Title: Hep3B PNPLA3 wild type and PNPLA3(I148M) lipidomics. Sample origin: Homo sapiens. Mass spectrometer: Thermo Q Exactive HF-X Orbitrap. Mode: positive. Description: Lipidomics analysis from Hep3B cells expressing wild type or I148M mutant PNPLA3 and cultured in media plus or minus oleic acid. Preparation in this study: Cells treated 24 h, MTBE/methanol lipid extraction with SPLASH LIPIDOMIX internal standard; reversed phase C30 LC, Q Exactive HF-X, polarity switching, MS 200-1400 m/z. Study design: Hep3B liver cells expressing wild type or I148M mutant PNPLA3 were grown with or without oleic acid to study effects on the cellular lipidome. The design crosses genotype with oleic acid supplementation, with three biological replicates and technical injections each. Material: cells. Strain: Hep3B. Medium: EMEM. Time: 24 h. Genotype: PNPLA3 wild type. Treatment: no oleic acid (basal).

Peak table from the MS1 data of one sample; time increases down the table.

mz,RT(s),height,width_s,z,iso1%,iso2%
1511.0870,610,1.5e6,14,-,-,-
1006.6698,610,1.3e6,8,-,-,-
520.5085,610,1.2e6,11,-,-,-
799.9144,610,1.1e6,13,-,-,-
410.2546,610,5.5e5,10,-,-,-
1041.7014,610,3.3e6,5,1,53,-
1540.0552,610,1.7e6,9,-,-,-
780.3954,610,1.6e6,11,-,-,-
788.5235,610,1.4e6,7,-,-,-
813.3059,610,1.0e6,8,-,-,-
227.0702,610,9.4e5,237,-,-,-
838.5519,610,8.3e5,9,-,-,-
1609.0992,610,7.5e5,5,-,-,-
521.5122,610,6.7e5,7,-,-,-
1586.1154,611,3.8e6,11,1,114,57
1046.6583,611,1.8e6,9,1,64,-
702.5348,611,1.3e6,40,-,-,-
805.0515,611,7.3e5,6,-,-,-
1567.0646,612,6.8e5,11,-,-,-
814.5590,613,1.3e6,6,-,-,-
787.5305,613,1.2e6,9,-,-,-
496.4204,613,9.7e5,12,-,-,-
1524.0999,613,7.6e5,6,1,113,-
850.6053,613,7.2e5,7,-,-,-
201.6387,613,6.3e5,12,-,-,-
214.3561,614,1.8e6,26,-,-,-
844.5266,614,1.3e6,10,1,86,-
723.5157,614,1.2e6,5,-,-,-
852.5589,614,1.1e6,11,-,-,-
914.5745,614,1.0e6,4,-,-,-
730.5769,614,7.5e5,20,-,-,-
524.5037,615,1.2e6,7,-,-,-
1497.9902,615,6.9e5,4,-,-,-
719.5028,615,6.5e5,19,-,-,-
810.5758,616,1.1e6,19,-,-,-
731.5802,616,6.3e5,17,-,-,-
1544.0696,617,5.2e6,13,-,-,-
1456.0371,617,1.6e6,8,1,107,57
823.5470,617,1.2e6,7,1,53,-
890.5764,617,8.0e5,9,-,-,-
760.4865,618,4.6e6,7,1,51,-
570.5466,618,3.2e6,6,1,42,-
847.6014,618,2.7e6,5,1,56,-
341.3052,618,1.7e6,9,-,-,-
1487.0312,618,1.6e6,7,1,98,-
830.5714,618,1.2e6,5,1,50,-
313.2630,618,5.8e5,11,-,-,-
840.5748,619,4.4e6,7,1,48,-
385.2734,619,2.6e6,7,1,30,-
664.5266,619,1.8e6,17,1,53,-
732.6707,619,1.2e6,7,-,-,-
1468.0398,619,1.0e6,12,1,96,-
776.4592,619,6.6e5,6,-,-,-
1502.0213,619,7.2e6,7,1,97,47
866.5900,619,2.8e6,8,1,52,-
1494.0548,619,2.4e6,10,1,86,-
676.4908,619,2.3e6,7,1,46,-
1522.0733,619,1.0e6,14,-,-,-
748.5489,619,7.4e5,16,-,-,-
826.5989,619,5.9e5,16,-,-,-
1545.0714,620,4.3e6,12,1,69,33
750.5337,620,3.4e6,10,1,32,-
1571.0879,620,1.5e6,12,-,-,-
794.5071,620,7.1e5,8,-,-,-
1513.0429,621,2.5e6,8,1,93,45
367.3203,621,1.1e6,10,-,-,-
1508.0684,621,1.0e6,11,1,89,-
703.5433,621,8.8e5,13,-,-,-
802.4724,621,8.1e5,7,-,-,-
563.5033,621,7.7e5,8,-,-,-
861.5474,622,3.3e6,6,1,52,18
1482.0515,622,1.7e6,11,1,98,43
771.5153,622,1.2e6,13,1,69,-
1555.0915,622,1.0e6,16,-,-,-
384.3256,622,9.5e5,13,-,-,-
571.4611,622,7.0e5,23,-,-,-
438.3787,622,5.8e5,25,-,-,-
1570.0835,623,1.4e6,11,-,-,-
1625.0638,623,9.4e5,5,1,100,-
1572.0847,623,7.5e5,13,-,-,-
574.4468,623,5.9e5,6,-,-,-
1528.0375,624,7.0e6,7,1,99,51
786.5015,624,5.6e6,10,1,50,15
1539.0621,624,3.2e6,9,1,99,54
758.3834,624,1.6e6,5,-,-,-
770.7358,624,1.5e6,5,-,-,-
759.3729,624,7.6e5,5,-,-,-
615.4864,624,7.0e5,28,-,-,-
577.5176,625,6.9e5,11,-,-,-
282.2787,625,6.4e5,10,-,-,-
822.5277,626,3.7e6,9,1,59,18
1533.0775,626,7.6e5,10,-,-,-
762.6709,626,5.9e5,8,-,-,-
723.5721,626,5.4e5,14,-,-,-
702.6510,627,6.9e6,15,-,-,-
627.5340,627,6.0e6,11,-,-,-
885.5485,627,4.6e6,6,1,53,-
492.4773,627,2.8e6,7,1,38,-
887.5621,627,2.6e6,9,1,46,-
510.4881,627,2.3e6,7,1,34,-
589.5187,627,9.8e5,9,1,38,-
1556.0928,627,9.6e5,22,-,-,-
689.4943,627,8.9e5,8,-,-,-
735.5364,627,7.9e5,6,-,-,-
1050.6944,627,7.9e5,9,-,-,-
1650.0677,627,7.7e5,5,-,-,-
849.5502,627,6.9e5,6,-,-,-
520.5088,627,5.7e5,6,-,-,-
527.4340,627,5.5e5,11,-,-,-
904.5889,627,7.4e6,10,1,50,-
707.6058,627,3.2e6,13,1,44,-
683.6087,627,2.1e6,14,-,-,-
532.4700,627,1.3e6,5,-,-,-
1531.0942,627,1.1e6,8,-,-,-
907.5313,627,1.0e6,4,-,-,-
731.6852,627,9.5e5,7,-,-,-
1558.1040,627,8.7e5,9,-,-,-
718.6422,627,8.6e5,17,-,-,-
909.5440,627,7.1e5,4,1,74,-
702.5068,628,5.8e6,7,-,-,-
603.5326,628,2.1e6,13,1,41,-
884.6078,628,1.7e6,6,1,37,-
716.5669,628,1.5e6,8,1,45,-
691.5739,628,1.3e6,10,1,53,-
727.6708,628,1.2e6,7,-,-,-
817.5535,628,8.1e5,9,-,-,-
830.5591,628,8.0e5,12,-,-,-
738.5453,628,7.7e5,6,-,-,-
929.5948,628,7.3e5,8,-,-,-
573.4882,628,6.7e5,9,-,-,-
868.6051,628,6.6e5,12,-,-,-
265.2525,628,6.3e5,15,-,-,-
820.5187,628,6.3e5,8,-,-,-
1515.0643,628,5.9e5,6,-,-,-
526.4827,628,5.8e5,9,-,-,-
311.2579,628,5.7e5,11,-,-,-
607.3911,628,5.7e5,11,-,-,-
700.6060,628,5.6e5,5,-,-,-
797.5302,629,5.9e6,10,1,52,16
750.5648,629,5.5e6,13,1,49,15
729.6612,629,4.2e6,11,1,50,-
862.6249,629,3.7e6,10,1,49,15
755.5576,629,2.8e6,9,-,-,-
628.5382,629,2.5e6,10,1,30,-
734.5337,629,1.5e6,9,-,-,-
1567.1153,629,1.2e6,6,1,106,45
698.5561,629,1.1e6,8,1,48,-
599.5035,629,7.4e5,12,-,-,-
666.6026,629,7.0e5,13,-,-,-
1557.1044,630,8.2e5,14,-,-,-
386.3416,630,6.6e5,12,-,-,-
813.4974,630,6.6e5,11,-,-,-
1493.0776,630,5.9e5,7,-,-,-
928.5918,631,1.5e6,9,-,-,-
816.5495,631,1.4e6,10,-,-,-
800.5896,631,5.9e5,8,-,-,-
745.6559,632,1.3e6,12,1,51,-
651.5349,632,1.2e6,9,-,-,-
684.6110,632,1.1e6,19,-,-,-
723.6017,632,9.4e5,22,-,-,-
740.5574,632,8.6e5,6,-,-,-
647.6457,632,8.3e5,11,-,-,-
835.5886,632,7.5e5,4,-,-,-
729.5234,633,6.0e5,4,-,-,-
690.5420,634,1.0e6,18,-,-,-
789.5362,634,7.7e5,5,-,-,-
313.3210,634,6.3e5,8,-,-,-
748.5108,635,3.8e6,14,-,-,-
1478.1153,635,2.8e6,7,1,104,-
742.5297,635,2.6e6,13,1,35,-
1500.0963,635,1.3e6,10,1,88,-
791.5419,635,1.2e6,13,-,-,-
873.5502,635,1.8e6,5,1,48,-
1443.0891,635,9.8e5,10,-,-,-
612.5075,635,8.5e5,5,-,-,-
890.5750,636,4.9e6,7,1,54,-
613.5190,636,4.4e6,7,1,53,-
723.0485,636,1.9e6,8,-,-,-
916.5901,636,1.4e6,10,1,75,-
1485.1316,636,1.3e6,9,1,87,-
703.2505,636,1.2e6,11,-,-,-
1483.1181,636,1.1e6,7,-,-,-
709.5829,636,9.9e5,18,-,-,-
1490.0932,636,8.8e5,7,-,-,-
899.5638,636,6.6e5,4,-,-,-
452.3943,636,5.6e5,13,-,-,-
703.5171,637,4.7e6,12,-,-,-
707.5839,637,3.7e6,10,-,-,-
788.5330,637,3.2e6,12,-,-,-
1428.1236,637,3.0e6,6,1,97,53
703.4808,637,2.9e6,8,-,-,-
703.6672,637,2.6e6,10,-,-,-
1455.0890,637,1.7e6,7,1,94,54
1480.1223,637,1.3e6,9,-,-,-
1066.3494,637,1.2e6,4,-,-,-
1468.1002,637,9.7e5,11,-,-,-
611.5024,637,9.3e5,8,-,-,-
704.6503,638,4.3e6,12,-,-,-
703.6886,638,2.6e6,12,-,-,-
1459.1199,638,2.1e6,5,1,97,-
749.5147,638,2.0e6,14,-,-,-
1433.1045,638,1.7e6,8,1,101,64
703.2171,638,1.5e6,11,-,-,-
703.4195,639,1.8e6,13,-,-,-
723.5496,639,1.1e6,5,-,-,-
1077.3409,639,9.8e5,7,-,-,-
727.5613,640,4.5e6,12,1,24,-
703.2336,640,2.0e6,12,2,85,-
722.5463,640,1.2e6,7,-,-,-
742.5615,641,7.0e6,7,1,45,-
698.1514,641,6.3e6,10,-,-,-
709.0611,641,6.1e6,10,-,-,-
667.6137,641,4.8e6,11,1,58,-
1445.1268,641,4.2e6,7,1,90,50
699.1431,641,2.9e6,9,-,-,-
710.0763,641,2.8e6,10,-,-,-
1467.0986,641,1.4e6,5,-,-,-
685.5662,642,3.8e6,9,1,48,-
569.5415,642,3.4e6,5,-,-,-
563.5039,642,2.1e6,6,-,-,-
1550.1196,642,1.9e6,6,1,70,-
391.7775,642,1.0e6,9,-,-,-
725.5942,642,9.2e5,4,-,-,-
518.4931,643,6.3e6,5,1,40,-
536.5037,643,6.2e6,5,1,39,-
376.3955,643,3.7e6,3,-,-,-
776.5817,643,3.3e6,9,1,52,-
779.5397,643,3.0e6,8,-,-,-
1548.1185,643,2.0e6,4,-,-,-
365.3048,643,1.8e6,9,-,-,-
836.5440,643,1.4e6,12,-,-,-
834.2174,643,1.3e6,7,-,-,-
716.5158,643,8.8e5,6,-,-,-
1576.1245,643,8.0e5,13,1,130,-
594.4866,643,6.4e5,5,-,-,-
512.4146,643,5.9e5,11,-,-,-
661.5282,643,3.7e6,5,1,34,-
702.6528,643,3.4e6,9,-,-,-
818.5905,643,2.8e6,6,1,47,-
814.3190,643,2.0e6,7,-,-,-
806.9820,643,1.5e6,9,-,-,-
729.6606,643,1.5e6,8,-,-,-
564.5060,643,1.3e6,4,-,-,-
201.8895,643,9.7e5,9,-,-,-
665.6550,644,5.2e6,11,-,-,-
799.9204,644,3.9e6,7,-,-,-
1409.1049,644,3.8e6,8,1,79,46
813.2990,644,3.6e6,7,-,-,-
908.6157,644,2.4e6,9,1,64,-
1562.1135,644,2.2e6,7,1,76,-
850.6035,644,2.1e6,5,-,-,-
800.9091,644,2.0e6,8,-,-,-
201.6384,644,1.4e6,11,-,-,-
835.2209,644,1.3e6,7,-,-,-
201.6439,644,1.3e6,11,-,-,-
558.4850,644,1.1e6,5,-,-,-
1587.1190,644,8.1e5,3,-,-,-
844.5261,645,4.3e6,8,1,59,31
1588.1289,645,2.2e6,6,1,82,-
745.6565,645,1.7e6,5,-,-,-
806.1472,645,1.2e6,4,-,-,-
201.8944,645,9.0e5,8,-,-,-
1638.1476,646,2.6e6,6,1,108,-
274.2737,646,1.8e6,11,-,-,-
1536.0969,646,1.2e6,4,-,-,-
723.5996,646,9.8e5,10,-,-,-
806.6396,647,4.1e6,10,1,46,-
854.5654,647,4.0e6,11,-,-,-
1462.0829,647,2.1e6,10,1,79,-
706.6737,647,1.8e6,9,-,-,-
1488.1003,648,3.5e6,12,-,-,-
706.6316,648,3.4e6,9,-,-,-
1516.1163,648,1.7e6,6,-,-,-
1424.0645,648,1.7e6,9,-,-,-
728.4813,648,1.3e6,5,1,75,-
737.6391,649,5.4e6,9,-,-,-
760.6282,649,4.2e6,8,1,63,-
798.5279,649,2.3e6,12,1,59,-
712.5455,649,2.2e6,7,-,-,-
1444.1768,649,1.8e6,4,1,68,-
706.8960,649,1.8e6,6,-,-,-
1437.0653,649,9.2e5,6,-,-,-
744.4960,650,5.8e6,10,1,41,-
858.5989,650,4.3e6,11,1,65,-
855.5705,650,3.1e6,10,-,-,-
1487.0831,650,1.2e6,7,-,-,-
1476.0978,650,1.1e6,8,-,-,-
739.6886,650,1.0e6,7,-,-,-
712.0534,650,5.6e6,9,-,-,-
1450.0837,650,1.4e6,5,-,-,-
701.0843,651,5.6e6,10,-,-,-
1489.1021,651,3.4e6,11,-,-,-
713.0711,651,2.5e6,11,-,-,-
702.0754,651,2.5e6,7,-,-,-
706.1991,651,2.1e6,6,2,73,-
1541.1252,651,1.4e6,10,-,-,-
707.6354,651,1.3e6,6,-,-,-
751.5745,651,1.0e6,6,-,-,-
1538.1150,652,7.2e6,11,1,88,-
722.5526,652,4.1e6,4,1,33,-
804.5515,652,2.9e6,11,1,57,-
786.5011,653,6.2e6,7,1,42,-
1570.0828,654,2.9e6,5,1,106,-
770.5074,654,2.7e6,13,-,-,-
1565.1336,654,2.4e6,5,1,40,-
1596.1000,654,2.0e6,5,1,115,-
758.3826,654,1.7e6,3,-,-,-
715.5089,655,1.4e6,4,-,-,-
820.5856,656,4.5e6,10,1,44,-
520.5087,656,4.2e6,6,-,-,-
878.5744,656,2.7e6,4,-,-,-
601.5188,656,2.6e6,4,-,-,-
1547.0859,656,1.7e6,9,-,-,-
732.4539,658,5.9e6,21,-,-,-
1486.0797,658,2.0e6,12,-,-,-
733.9188,658,1.8e6,4,-,-,-
739.3991,659,3.3e6,21,-,-,-
664.4909,659,2.8e6,6,-,-,-
1476.0895,659,1.8e6,5,-,-,-
627.5333,659,1.8e6,11,-,-,-
727.7822,660,3.3e6,16,-,-,-
1580.0678,660,2.7e6,7,1,131,-
1546.0832,660,1.9e6,10,-,-,-
904.5892,661,2.1e6,14,1,62,-
733.6340,662,6.9e6,16,-,-,-
649.5190,662,6.4e6,11,1,57,-
1548.0988,662,4.0e6,7,1,107,-
732.4096,662,3.5e6,18,1,47,-
911.5646,663,5.6e6,4,-,-,-
1572.1000,664,5.0e6,6,1,98,61
1643.1108,664,2.6e6,4,1,138,-
302.7916,664,1.9e6,44,-,-,-
678.5436,665,3.4e6,11,1,54,-
786.5793,665,5.0e6,12,-,-,-
732.4322,665,2.6e6,17,-,-,-
797.5866,665,2.0e6,18,-,-,-
717.5879,666,2.5e6,10,-,-,-
732.6967,666,2.0e6,22,-,-,-
764.7137,666,1.8e6,9,-,-,-
776.2068,667,5.3e6,9,-,-,-
789.0097,667,5.0e6,9,-,-,-
214.3550,667,4.7e6,13,-,-,-
790.0225,667,2.8e6,9,-,-,-
777.2008,667,1.6e6,5,-,-,-
884.6151,668,4.4e6,9,1,60,-
758.6325,668,2.7e6,8,-,-,-
783.4636,668,1.9e6,5,-,-,-
353.3046,668,1.4e6,12,-,-,-
752.5229,669,7.0e6,7,1,58,-
732.1809,669,2.8e6,11,-,-,-
782.1616,669,2.3e6,4,-,-,-
779.5406,669,1.7e6,7,-,-,-
732.7177,671,2.1e6,12,-,-,-
1619.1072,671,1.8e6,10,-,-,-
1597.1169,671,1.5e6,7,-,-,-
1590.1474,672,5.1e6,11,1,100,69
214.3515,672,4.6e6,21,-,-,-
778.5372,672,3.2e6,10,-,-,-
1595.1093,672,2.3e6,12,-,-,-
786.5271,672,1.6e6,17,-,-,-
704.5202,672,1.4e6,11,-,-,-
1448.0675,673,6.3e6,10,1,73,52
863.5623,673,5.2e6,8,1,39,-
576.5070,673,3.4e6,10,-,-,-
1430.0210,673,3.4e6,9,1,91,-
830.5675,673,2.5e6,10,1,51,-
1620.1134,673,1.6e6,5,-,-,-
1568.0874,674,2.5e6,3,1,132,94
1553.0620,674,2.1e6,6,-,-,-
1617.1705,674,1.5e6,4,-,-,-
858.5270,674,1.4e6,6,-,-,-
651.5347,676,5.9e6,8,1,51,-
862.5581,676,1.7e6,7,-,-,-
821.5868,676,1.1e6,6,-,-,-
842.5691,677,4.1e6,6,1,43,-
792.5893,677,2.2e6,8,-,-,-
1552.0571,677,2.1e6,6,-,-,-
1602.0730,677,1.9e6,9,-,-,-
1432.0311,678,2.4e6,9,-,-,-
506.4929,678,1.8e6,6,-,-,-
1574.1151,679,1.5e6,10,-,-,-
1503.0417,679,2.1e6,7,-,-,-
524.5034,679,1.8e6,6,-,-,-
1502.0326,679,1.4e6,6,-,-,-
746.4460,680,2.0e6,7,-,-,-
734.6666,680,1.9e6,7,-,-,-
1603.0788,681,2.9e6,16,1,71,-
758.5042,682,6.9e6,17,-,-,-
764.7092,682,3.3e6,5,-,-,-
1575.1185,682,2.3e6,9,-,-,-
836.6086,682,1.9e6,17,-,-,-
551.5029,683,6.0e6,7,1,41,-
214.3488,683,2.5e6,9,-,-,-
1528.0562,683,2.0e6,10,-,-,-
1592.1585,683,1.3e6,5,-,-,-
760.3724,684,1.4e6,8,-,-,-
1723.1021,684,1.3e6,3,-,-,-
1645.1257,685,7.2e6,8,1,88,54
1791.1475,685,4.8e6,7,1,111,69
909.5447,685,3.4e6,7,1,64,-
